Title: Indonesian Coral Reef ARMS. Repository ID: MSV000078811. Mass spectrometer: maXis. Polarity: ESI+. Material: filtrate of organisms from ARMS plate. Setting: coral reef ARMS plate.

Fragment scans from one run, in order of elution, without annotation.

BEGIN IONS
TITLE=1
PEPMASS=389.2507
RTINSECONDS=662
389.2501 999
387.2326 263
387.1811 127
181.0810 69
335.1846 64
185.8363 63
194.0873 63
231.1506 63
219.0989 60
333.2709 60
178.1017 58
179.1391 58
316.8123 58
323.1567 58
151.1569 57
277.1465 57
261.1182 55
249.1069 54
331.1845 54
369.2063 54
333.2068 52
228.8294 49
END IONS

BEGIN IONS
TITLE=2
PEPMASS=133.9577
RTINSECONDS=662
120.0773 999
121.0863 718
106.0600 568
118.0665 248
131.0569 237
104.0580 215
94.0693 210
117.0437 204
119.0569 193
END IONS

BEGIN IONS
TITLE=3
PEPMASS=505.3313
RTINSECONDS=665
505.3371 999
415.3911 132
503.3770 130
503.3221 123
503.4213 99
503.2738 79
123.0397 76
485.3928 68
277.1772 66
503.4048 66
445.4011 64
223.1009 62
502.2371 60
349.2500 59
502.4164 59
303.1269 58
446.3720 58
417.2901 57
428.3235 55
443.2516 55
193.1298 54
343.2120 54
END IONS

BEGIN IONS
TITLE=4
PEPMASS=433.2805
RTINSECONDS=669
431.2647 999
431.3451 822
433.2740 740
158.9601 679
90.9769 571
226.9461 571
431.3115 489
371.2656 341
265.0961 333
277.1424 308
362.0921 251
84.9672 243
169.0863 230
287.2054 226
347.2681 222
217.0966 214
311.2914 214
138.0630 210
233.1514 210
415.2754 210
167.1071 206
235.1280 206
END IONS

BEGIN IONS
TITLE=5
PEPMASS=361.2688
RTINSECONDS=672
158.9640 999
359.2169 487
99.0798 411
233.1215 360
293.1358 348
277.1794 335
190.8263 322
291.1287 322
359.2448 316
221.0977 310
181.0808 291
271.1411 291
304.2008 285
145.1011 278
343.1452 278
343.1810 278
226.9585 266
271.7618 259
218.1541 247
227.0533 240
347.1761 240
237.0949 234
END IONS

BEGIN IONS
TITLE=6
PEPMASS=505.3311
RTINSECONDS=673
505.3324 999
503.3694 182
503.4095 175
502.4636 147
503.2768 139
177.0907 128
503.3203 126
158.9636 104
242.8353 96
437.2286 90
323.9866 88
472.5386 85
375.2089 84
363.3888 81
259.1671 80
371.1591 76
316.2025 73
459.3153 73
470.8355 73
503.8213 73
471.2912 72
490.4175 72
END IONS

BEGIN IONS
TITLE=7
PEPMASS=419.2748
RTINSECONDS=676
419.2747 999
417.2901 196
417.2556 170
329.1883 151
291.2298 147
263.1681 145
416.4123 141
349.1198 132
417.3767 126
265.1048 117
297.9836 113
362.2489 107
275.1478 98
109.0975 96
360.1931 96
361.1721 96
175.0292 90
263.2003 90
303.1698 90
181.1125 89
349.1763 89
401.3007 89
END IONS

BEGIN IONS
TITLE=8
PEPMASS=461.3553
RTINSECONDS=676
461.3555 999
459.2952 608
401.3037 541
459.3406 502
401.2534 491
217.1170 424
387.2258 391
158.9651 352
434.6999 340
443.3532 329
146.0950 324
235.1314 312
238.1589 307
67.9409 296
327.1608 296
329.3027 296
135.0464 290
255.0690 290
355.1942 290
459.4101 285
163.0691 279
179.0639 279
END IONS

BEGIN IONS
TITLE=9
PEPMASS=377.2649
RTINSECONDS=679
375.2443 999
375.2096 757
235.0890 585
289.1389 546
361.1583 546
315.1918 406
123.0422 382
179.0938 382
221.1112 382
293.1633 382
164.0777 367
191.0712 367
263.1690 367
261.1356 359
166.0851 351
309.1749 351
241.0681 343
178.9873 336
207.0948 328
277.1299 328
107.9679 320
236.1369 320
END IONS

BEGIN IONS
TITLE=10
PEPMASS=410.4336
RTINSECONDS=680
410.4311 999
158.1536 572
159.1543 181
343.2232 148
408.2319 131
172.1674 125
123.0410 113
195.0228 105
207.0948 105
109.1041 101
264.1579 101
277.1696 98
139.1365 94
135.0005 92
281.1335 92
377.2308 90
331.1991 88
167.0998 86
393.2703 86
351.2341 84
137.0572 82
165.0428 82
END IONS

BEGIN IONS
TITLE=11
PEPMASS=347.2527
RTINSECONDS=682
273.1696 999
101.1027 896
95.0833 779
289.1011 720
311.1583 720
193.0900 705
214.1304 705
301.1787 676
121.0981 632
134.1045 632
274.1620 632
291.1782 632
231.1290 617
319.2216 617
293.1218 603
137.0873 588
287.1214 588
150.0160 573
164.9121 558
328.2711 558
275.0624 544
233.0756 529
END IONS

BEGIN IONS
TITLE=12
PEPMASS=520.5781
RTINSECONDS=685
520.5783 999
518.3874 445
191.0652 435
518.3326 419
518.8438 399
501.3869 383
282.3120 368
196.0661 326
183.8982 321
264.1637 321
270.3051 295
518.4291 295
149.1322 290
107.9676 274
121.9647 274
251.0608 269
277.1358 259
333.1701 259
348.1366 259
181.0696 254
257.2608 254
269.0971 254
END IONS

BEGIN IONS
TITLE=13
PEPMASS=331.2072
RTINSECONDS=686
331.2073 999
329.1835 185
289.1794 126
272.1526 122
214.1279 109
240.2683 102
131.9630 100
269.1173 98
111.0775 89
234.1407 89
139.1107 87
317.1630 83
123.0797 76
291.1900 70
111.0440 65
308.7830 65
290.1449 63
155.9761 61
253.1313 61
301.1607 61
180.2088 57
164.1057 54
END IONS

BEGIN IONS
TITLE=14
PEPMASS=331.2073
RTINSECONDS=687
331.2067 999
134.1002 154
329.0475 148
205.0805 138
195.0979 133
97.0655 127
329.1960 127
123.0466 117
275.1523 117
154.0927 112
183.1006 112
215.7825 109
277.1134 104
107.0475 99
273.1550 99
91.0516 94
257.1115 94
167.1024 91
171.1193 91
240.2591 88
287.1253 86
230.0353 83
END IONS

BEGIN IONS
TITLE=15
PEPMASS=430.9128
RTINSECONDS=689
158.9974 999
226.9999 585
429.3530 265
373.3979 261
177.1358 212
160.0001 194
254.1516 194
169.1555 190
148.1151 186
153.0859 186
305.3044 183
110.1246 175
371.3283 168
174.1233 164
249.2421 164
297.2748 164
307.2936 164
320.2616 164
321.2527 164
230.1590 160
233.1463 160
247.1837 160
END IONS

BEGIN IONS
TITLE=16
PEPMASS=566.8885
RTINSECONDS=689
226.9991 999
158.9979 257
564.5063 240
563.4956 178
284.3560 141
295.0038 130
506.6698 106
228.0019 100
563.4424 97
202.1436 85
497.3850 83
451.3538 76
125.1586 73
265.1656 73
307.1610 73
362.9987 73
206.2081 71
213.2009 71
237.2338 71
271.1797 71
312.3670 71
421.4011 71
END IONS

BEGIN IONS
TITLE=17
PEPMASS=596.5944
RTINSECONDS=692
311.3607 999
227.0016 983
558.6987 779
532.3939 504
143.1369 472
263.1878 472
123.0640 464
375.3602 456
215.1661 425
336.7617 417
245.2523 409
306.1841 409
123.1192 401
200.9883 393
539.6077 393
135.0734 386
141.0820 378
257.0241 378
121.0737 370
160.1541 370
232.1493 362
281.1618 362
END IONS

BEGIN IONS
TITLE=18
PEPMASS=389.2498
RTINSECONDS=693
387.3180 999
332.3381 669
247.1920 528
331.2286 518
279.2259 509
261.2088 500
249.1990 490
357.3215 481
139.1006 462
262.2296 443
319.3067 443
263.8923 434
264.1090 424
222.1418 415
165.0937 405
291.1826 405
373.3152 405
64.9969 396
199.1930 396
373.3418 396
184.1086 386
329.2680 377
END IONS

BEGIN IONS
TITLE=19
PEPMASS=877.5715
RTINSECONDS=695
215.1234 999
217.1013 428
213.1083 186
216.1256 156
685.4388 102
219.1028 79
73.0367 63
684.8894 55
211.2364 54
216.9173 53
218.1389 53
244.9146 52
341.1679 50
217.1474 49
277.1689 49
542.4288 49
430.9135 48
362.9713 47
371.2925 47
475.2073 47
677.3162 46
194.8862 45
END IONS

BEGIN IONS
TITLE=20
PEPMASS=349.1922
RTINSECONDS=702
347.2003 999
249.1200 938
318.3843 892
235.1357 799
107.0477 769
222.1177 722
305.2127 707
165.0457 692
160.1351 676
250.1829 676
207.0924 630
329.1962 630
347.2473 615
165.0841 599
147.0379 584
347.1275 584
225.0700 569
233.1526 553
332.1859 538
120.9803 522
206.0540 522
249.1545 492
END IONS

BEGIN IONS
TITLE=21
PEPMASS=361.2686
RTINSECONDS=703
359.2260 999
251.1184 892
261.1679 892
190.9833 874
139.0357 839
185.1019 839
90.9755 821
149.1303 803
218.9577 803
149.0574 767
303.1623 767
358.9793 767
223.0943 750
274.1462 750
305.1532 750
317.1917 750
359.2370 750
194.1263 714
249.0976 714
255.1527 714
306.1344 714
333.1256 714
END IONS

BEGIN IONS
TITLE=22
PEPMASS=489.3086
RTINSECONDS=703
487.3794 999
487.4107 719
489.3109 695
335.1872 464
419.3081 436
158.9634 408
487.3311 328
389.3297 288
387.3450 244
427.3152 240
443.5144 236
378.2523 224
401.3043 212
248.1969 208
378.2833 208
443.2629 208
205.1576 204
247.1225 204
418.2613 204
219.1362 196
402.2415 196
443.3216 196
END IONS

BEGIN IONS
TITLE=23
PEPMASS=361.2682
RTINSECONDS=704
158.9630 999
361.2723 554
359.2212 537
261.1365 451
317.2067 348
305.2340 337
303.1568 314
303.2032 297
196.0728 274
233.1073 268
358.0608 263
167.0979 245
179.1157 245
235.0907 245
248.2039 245
359.1350 240
180.9866 234
293.1336 234
137.0531 228
188.9048 228
313.1855 228
121.0637 217
END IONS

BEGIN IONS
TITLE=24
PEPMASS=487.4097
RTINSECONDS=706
487.4129 999
485.3954 758
285.0696 381
375.2481 326
351.1834 285
485.3148 227
485.2845 220
231.1425 212
161.1318 205
163.1441 205
113.0607 194
321.2467 190
370.9576 190
378.9547 190
456.2478 187
315.1543 183
226.9465 179
235.0899 179
230.9247 176
158.9659 172
191.0253 168
233.0649 168
END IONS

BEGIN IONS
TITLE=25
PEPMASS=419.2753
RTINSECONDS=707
419.2760 999
417.2567 533
417.2925 224
359.2515 201
223.1274 196
373.2702 159
417.2286 143
333.2273 141
416.3226 138
315.2668 136
351.3693 136
235.1017 131
309.2386 125
349.1902 125
167.0642 122
307.0864 122
364.2029 122
163.0675 120
416.7573 120
249.1546 118
277.1505 118
331.2739 118
END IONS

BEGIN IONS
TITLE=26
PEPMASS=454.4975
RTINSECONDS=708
454.4990 999
226.2518 244
258.2792 209
436.4884 209
397.2322 199
434.2337 194
230.2422 180
254.2797 177
239.8619 165
282.3112 157
197.0856 143
102.9204 138
113.0943 135
242.0493 133
107.0848 130
274.1204 130
180.8859 125
190.9781 125
215.1315 125
259.1203 123
235.1292 121
167.1105 118
END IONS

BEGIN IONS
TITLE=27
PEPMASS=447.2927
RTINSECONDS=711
447.2887 999
445.3171 196
445.3602 154
445.2573 95
277.1751 78
389.2321 67
158.9620 64
107.9617 63
123.0398 63
333.2718 59
193.0779 57
237.1411 51
297.1927 48
345.1926 48
389.2968 45
135.1175 43
225.0857 42
253.1073 42
223.0925 41
249.1176 41
274.7210 41
297.1343 40
END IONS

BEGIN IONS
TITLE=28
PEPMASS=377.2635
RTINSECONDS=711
375.2318 999
236.1381 432
251.1227 425
348.3466 418
227.0158 410
306.2155 365
203.0914 358
317.2116 358
359.1838 358
359.2416 358
265.1791 350
321.1216 350
323.0934 343
121.0602 336
223.0865 336
226.9409 320
109.0971 313
263.1251 313
215.0564 306
167.0600 291
229.8616 283
331.1858 283
END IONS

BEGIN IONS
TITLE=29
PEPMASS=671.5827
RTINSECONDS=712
671.5806 999
669.5226 474
283.2607 396
311.2925 382
669.6141 377
669.5665 372
226.9475 302
583.5743 232
158.9635 215
668.6201 199
669.3439 186
293.1723 180
155.1910 162
277.1768 159
669.3798 156
668.1366 151
153.1300 148
215.1155 145
260.2218 145
235.1215 143
365.2419 143
445.3290 140
END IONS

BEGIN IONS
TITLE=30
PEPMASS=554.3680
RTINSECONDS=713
551.3450 999
552.3591 895
492.5502 810
226.9501 537
493.5529 502
323.1768 472
237.1057 447
509.5525 437
552.5847 432
554.3636 383
551.5945 348
216.9159 303
181.1204 288
474.3652 278
297.1319 273
139.0773 268
551.6925 249
325.0256 244
511.4007 239
225.0984 234
287.2692 234
467.2032 234
END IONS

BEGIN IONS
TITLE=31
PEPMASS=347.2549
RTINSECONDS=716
345.2064 999
309.0876 482
234.1227 473
193.1181 455
321.1812 455
329.1957 455
276.1336 437
237.1037 401
291.2310 401
121.0567 384
195.1036 384
244.1248 384
209.0759 366
273.1420 357
137.0923 348
331.1740 339
345.2323 339
345.1547 330
225.8496 312
289.2271 312
233.1157 303
291.1664 303
END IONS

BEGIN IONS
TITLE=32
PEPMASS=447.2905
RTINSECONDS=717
447.2937 999
445.3327 205
445.3631 170
445.2824 139
445.2372 101
178.9823 78
389.2237 76
402.3095 74
175.0348 69
279.1562 59
108.0817 58
377.2583 57
387.1753 55
314.0765 54
79.0442 51
188.9850 50
359.1794 50
106.9496 48
321.2149 48
141.0495 47
240.9942 47
381.2390 47
END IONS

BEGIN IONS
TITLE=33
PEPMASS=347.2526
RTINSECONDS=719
235.1315 999
235.0888 791
205.0747 666
164.1031 652
225.0933 652
221.1452 624
243.1367 624
259.1516 624
317.1877 611
111.0020 583
151.0369 569
290.1957 541
247.1629 527
277.1464 527
289.2065 527
125.0928 513
207.0603 500
273.1478 500
304.1072 486
289.1320 472
189.2186 444
277.1961 430
END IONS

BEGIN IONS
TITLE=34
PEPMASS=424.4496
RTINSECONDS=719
424.4503 999
172.1686 608
221.1126 579
123.0435 573
251.1213 520
111.0439 350
203.0985 327
385.1540 315
220.8168 310
233.1216 304
335.2206 298
357.2576 298
181.0852 286
277.1397 280
295.1465 275
173.1744 269
124.0798 263
422.2780 263
137.1341 251
183.0616 251
215.0930 251
422.2311 251
END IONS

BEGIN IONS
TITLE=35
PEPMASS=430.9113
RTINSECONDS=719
158.9648 999
226.9556 416
375.2489 416
429.3311 381
179.1029 328
373.2292 294
429.2652 275
375.2121 263
345.2430 236
111.0783 217
371.3130 214
132.1034 206
291.1750 202
363.2986 195
333.2355 191
313.2322 187
362.2621 187
429.2099 187
151.1564 183
251.1262 183
362.2356 183
267.1149 179
END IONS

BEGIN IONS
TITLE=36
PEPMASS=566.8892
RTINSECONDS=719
226.9512 999
158.9645 294
564.3820 281
565.3637 181
227.9590 112
454.4991 105
496.2616 98
345.1567 93
377.2333 85
563.3763 85
169.0439 82
487.2973 76
97.9131 75
356.2113 75
247.2022 74
548.6166 72
317.2325 71
365.2306 68
305.1723 65
565.2646 65
176.8539 64
265.1440 64
END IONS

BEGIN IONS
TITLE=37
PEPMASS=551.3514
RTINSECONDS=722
551.3546 999
492.5524 962
296.3336 331
251.1258 321
464.5302 233
313.1772 223
549.2859 213
307.1465 209
219.1413 203
239.1202 199
493.5526 199
423.1907 192
549.3627 189
123.0737 182
254.2849 179
333.1089 179
464.2458 179
159.0343 175
431.3489 175
337.2044 172
327.9778 169
351.2210 165
END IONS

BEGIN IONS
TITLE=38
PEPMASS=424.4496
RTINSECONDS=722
424.4481 999
172.1671 326
200.2011 162
201.1257 129
267.1122 105
365.1870 97
127.1106 94
248.8234 88
124.0461 82
249.1469 80
158.0005 77
219.0121 77
279.1970 77
173.1674 70
288.1505 70
233.1209 69
266.2736 69
125.0523 68
153.0316 68
73.9084 66
236.1299 66
268.2964 65
END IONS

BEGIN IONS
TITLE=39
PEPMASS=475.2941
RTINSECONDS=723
475.2953 999
473.3895 811
408.2031 461
473.3138 436
321.2478 416
135.0049 385
321.2019 345
473.2567 345
175.0332 304
405.1490 304
207.0983 299
361.1608 299
363.2556 294
195.0834 289
263.1649 274
193.0842 264
276.8242 259
431.2502 259
132.9774 254
369.7559 249
396.2269 243
235.0942 238
END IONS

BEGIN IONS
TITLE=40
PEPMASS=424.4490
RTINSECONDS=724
424.4474 999
172.1672 716
200.1957 257
173.1674 150
294.3050 77
365.2346 68
177.0852 67
121.0636 66
124.0284 66
215.1244 66
221.0705 66
275.1834 66
125.0212 65
165.0473 62
387.6960 62
393.3835 61
268.3008 60
360.1894 60
228.2299 58
296.3318 58
313.1728 58
228.2509 57
END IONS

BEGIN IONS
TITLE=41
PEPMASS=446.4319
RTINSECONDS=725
444.3510 999
178.9860 788
277.1684 788
389.2258 757
135.0399 747
193.0785 705
387.2869 673
289.1390 631
161.0175 599
400.2415 578
272.9577 568
331.1878 557
402.3770 557
193.1928 547
235.1296 536
403.2639 536
429.2801 536
162.1003 526
237.1563 515
382.2108 515
226.9456 505
302.1426 505
END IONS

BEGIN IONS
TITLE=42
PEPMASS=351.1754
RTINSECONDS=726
349.1818 999
165.0914 941
247.1537 724
124.0754 709
235.0822 709
166.1288 695
231.0599 695
163.1510 666
212.1521 666
237.1135 666
206.0450 622
123.0798 593
205.1261 593
291.1630 593
192.0740 550
185.1099 535
223.0823 535
276.1633 521
101.0089 507
193.0849 507
105.0634 492
349.2317 492
END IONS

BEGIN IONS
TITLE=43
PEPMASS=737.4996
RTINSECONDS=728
737.5078 999
226.9527 450
522.5981 314
124.1003 272
735.5018 272
331.1969 248
362.9230 248
523.6054 248
735.4606 239
584.4777 223
345.1966 215
570.9111 215
735.9244 215
305.1263 210
433.2603 210
494.5612 210
109.1025 206
117.0915 206
354.2635 206
309.2076 202
317.2281 198
333.2066 198
END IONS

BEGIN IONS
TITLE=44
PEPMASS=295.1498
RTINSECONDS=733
160.1313 999
162.0237 659
159.1208 505
179.1012 505
121.0618 472
181.1393 461
179.0639 450
115.9563 428
230.2369 406
263.1779 373
158.9602 362
END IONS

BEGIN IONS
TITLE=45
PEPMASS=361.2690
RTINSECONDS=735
191.0627 999
359.2073 672
361.2657 654
226.9511 599
158.9631 590
95.0853 527
299.1694 481
303.1491 472
358.3567 472
193.0806 454
220.1310 445
235.1222 436
233.1123 427
347.1611 427
122.0967 418
187.1543 418
291.1252 418
301.0948 418
345.1780 418
111.0879 409
277.1760 409
56.0602 400
END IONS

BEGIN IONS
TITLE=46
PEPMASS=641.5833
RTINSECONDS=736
641.5826 999
639.4016 706
639.5515 683
639.5780 614
639.4600 609
237.1071 482
149.0984 436
312.3043 436
639.6259 425
287.3307 396
515.8752 350
135.0536 316
284.2632 304
249.1945 293
638.4014 287
215.1424 281
234.2227 281
123.0812 276
505.3529 276
639.8626 276
417.3614 270
170.9707 264
END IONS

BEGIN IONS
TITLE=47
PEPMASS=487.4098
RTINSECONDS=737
487.4089 999
277.1429 461
485.3868 389
485.2461 249
366.9072 229
458.3310 229
251.2031 225
279.0846 221
314.1923 213
181.0807 209
175.9538 205
207.0946 201
265.1419 201
279.1611 201
417.2191 201
336.2527 197
353.1207 197
123.0387 193
359.2276 193
160.1421 189
278.1025 189
309.1850 189
END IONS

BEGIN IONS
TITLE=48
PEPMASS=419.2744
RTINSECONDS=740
419.2740 999
417.2900 407
417.2499 300
401.3001 281
417.3321 214
327.1155 169
229.8696 166
371.2430 153
277.1832 145
139.0663 139
212.9502 137
293.1261 137
149.1037 134
125.0262 129
263.1241 129
361.2835 129
233.1128 123
317.1989 123
135.0423 121
179.1126 121
387.1806 121
417.4030 121
END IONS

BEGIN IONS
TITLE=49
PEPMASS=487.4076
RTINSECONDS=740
485.2754 999
158.9624 739
485.3361 723
485.3829 676
427.3199 574
233.1128 503
218.9136 488
120.0516 448
226.9498 448
420.3481 440
137.1366 433
249.1031 393
343.2213 393
213.0083 385
356.1756 385
372.1765 385
430.3625 385
227.0178 370
234.2233 370
275.1920 370
401.2991 370
485.2064 370
END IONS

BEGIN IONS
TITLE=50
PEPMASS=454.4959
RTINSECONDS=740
454.4962 999
452.4833 436
121.0656 317
436.4795 275
227.2607 222
226.9458 218
195.0926 214
394.2187 210
132.9894 206
231.2053 206
345.2399 206
209.0761 201
244.1685 201
452.8009 201
336.1805 197
140.0797 193
268.3053 189
283.1062 189
123.0374 185
228.2279 185
349.2566 185
151.1472 181
END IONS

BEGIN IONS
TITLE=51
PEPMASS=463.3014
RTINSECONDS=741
463.3005 999
461.2756 347
461.3144 238
461.3538 215
205.1147 199
237.1013 170
123.0383 158
431.1113 146
375.2428 142
293.1703 137
291.1223 115
123.1195 113
319.1620 113
152.0759 111
364.3997 111
163.0723 109
198.1316 109
331.2680 109
345.0622 109
417.3377 109
279.1516 107
308.1120 107
END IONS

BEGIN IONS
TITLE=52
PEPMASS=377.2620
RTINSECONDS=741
375.2421 999
277.1712 460
191.0300 409
139.0732 370
179.0646 363
303.1996 337
127.1133 324
287.1828 324
151.0762 318
233.1035 318
249.0693 318
171.0595 305
241.0126 292
249.1918 292
335.1447 292
237.1029 285
331.1559 285
172.9782 279
261.1164 279
265.1715 279
267.1165 272
291.1562 272
END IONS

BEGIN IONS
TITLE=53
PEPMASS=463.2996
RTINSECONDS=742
463.2989 999
461.2766 315
461.3152 239
461.3327 184
251.1222 171
443.3520 165
460.3367 138
405.3086 119
219.9741 116
237.1128 116
305.1937 116
121.0651 112
253.1243 112
123.0529 108
122.0965 104
291.2250 99
399.3671 99
291.1597 97
109.0993 95
178.1064 93
179.0932 93
249.1779 93
END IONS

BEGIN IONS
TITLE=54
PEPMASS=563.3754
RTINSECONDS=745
226.9482 999
563.3768 559
561.3470 258
158.9627 146
561.4403 117
520.5870 98
560.4881 80
284.2901 74
525.3320 73
560.4033 70
321.2736 61
166.0927 60
282.3094 60
405.1842 60
435.2886 60
203.1041 59
335.2390 59
194.0899 57
207.1462 57
221.1096 57
478.5201 57
235.9745 55
END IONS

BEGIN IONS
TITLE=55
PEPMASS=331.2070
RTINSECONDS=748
331.2063 999
263.1258 116
275.1608 98
275.1211 81
329.1182 71
303.1661 68
271.0984 65
289.1748 65
123.1145 63
240.2605 63
109.0621 62
273.1417 62
115.9283 59
191.1694 57
109.1036 56
242.2799 56
329.2013 53
259.1313 50
262.1131 50
271.1509 50
289.0564 50
165.1290 48
END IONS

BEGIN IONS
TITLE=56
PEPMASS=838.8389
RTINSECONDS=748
430.9124 999
362.9274 511
226.9477 341
498.8918 299
522.5952 235
294.9285 185
523.6021 147
835.7144 136
836.6918 129
181.0828 107
654.7917 107
503.0050 105
420.3825 99
438.2881 99
158.9606 97
585.3729 94
116.9893 92
249.0304 90
433.0743 90
498.9689 90
510.5592 90
351.1705 88
END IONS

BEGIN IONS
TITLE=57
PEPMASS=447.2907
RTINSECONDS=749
447.2906 999
445.2769 115
158.9675 97
178.9893 89
445.3620 84
277.1404 75
445.3235 73
175.0342 70
385.2671 70
390.3034 62
188.9754 61
303.2339 59
391.2489 59
439.2707 56
322.1134 55
242.0151 53
207.1353 52
389.3086 52
444.3103 52
319.2303 51
111.0778 50
153.0521 50
END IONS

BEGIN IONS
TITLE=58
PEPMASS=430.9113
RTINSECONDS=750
158.9788 999
429.3097 319
226.9720 304
429.3372 298
429.2782 234
275.1874 216
373.2765 206
375.2953 176
369.2703 173
344.1908 167
287.1669 164
371.2178 161
111.0939 155
227.9761 149
363.2890 149
373.2275 149
163.1384 146
287.1264 146
319.1826 143
414.6915 143
205.1371 140
340.9636 140
END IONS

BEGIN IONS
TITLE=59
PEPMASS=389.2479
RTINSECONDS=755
389.2522 999
387.2374 164
387.2000 92
387.2947 81
192.0330 77
253.1478 69
115.0778 68
149.1257 68
184.9857 68
329.1963 67
304.1566 64
255.1201 63
319.1829 63
133.0837 62
259.8288 62
296.8046 62
299.2166 60
363.4322 60
257.1121 58
277.1472 58
323.1753 58
105.9550 57
END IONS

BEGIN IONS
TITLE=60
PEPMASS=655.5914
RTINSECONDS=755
653.5959 999
655.5904 703
653.3993 307
585.5550 269
587.4493 227
653.6660 220
653.5176 207
621.4498 190
227.9530 179
165.0867 176
253.1478 172
276.9517 172
359.2541 169
572.4663 169
122.9211 165
135.0032 165
185.1157 165
226.9520 165
453.2590 165
99.0464 162
303.1647 162
527.2605 158
END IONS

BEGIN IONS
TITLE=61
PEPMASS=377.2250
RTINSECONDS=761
375.2362 999
375.3236 292
263.0877 288
375.2859 257
219.1043 213
239.0970 201
288.1847 197
119.0067 194
319.1967 194
320.1935 194
321.1555 194
107.9656 186
130.0719 178
319.1505 178
193.0927 174
334.2008 174
315.2583 166
318.1699 166
361.2142 166
123.0353 158
225.1019 158
359.1764 158
END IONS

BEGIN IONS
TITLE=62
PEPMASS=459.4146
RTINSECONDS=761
373.3428 999
354.9322 955
393.2020 955
389.2068 882
457.3986 882
293.1729 808
457.3705 794
373.2339 764
459.4169 764
253.1055 749
375.2264 749
393.2616 720
260.1903 705
331.1949 705
399.2424 691
403.3225 691
105.9525 676
145.8427 676
175.1177 676
182.0863 676
219.8503 676
321.1376 676
END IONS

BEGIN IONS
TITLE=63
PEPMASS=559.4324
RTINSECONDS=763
557.4860 999
557.4124 675
557.3662 669
216.9141 492
226.9520 455
289.1377 403
559.4357 371
489.3901 335
132.9884 293
319.2672 293
243.1327 288
205.0482 282
147.0780 277
405.2309 277
425.3103 277
135.0532 272
309.1491 272
314.2689 272
557.6722 272
193.1560 261
404.9826 261
525.3290 261
END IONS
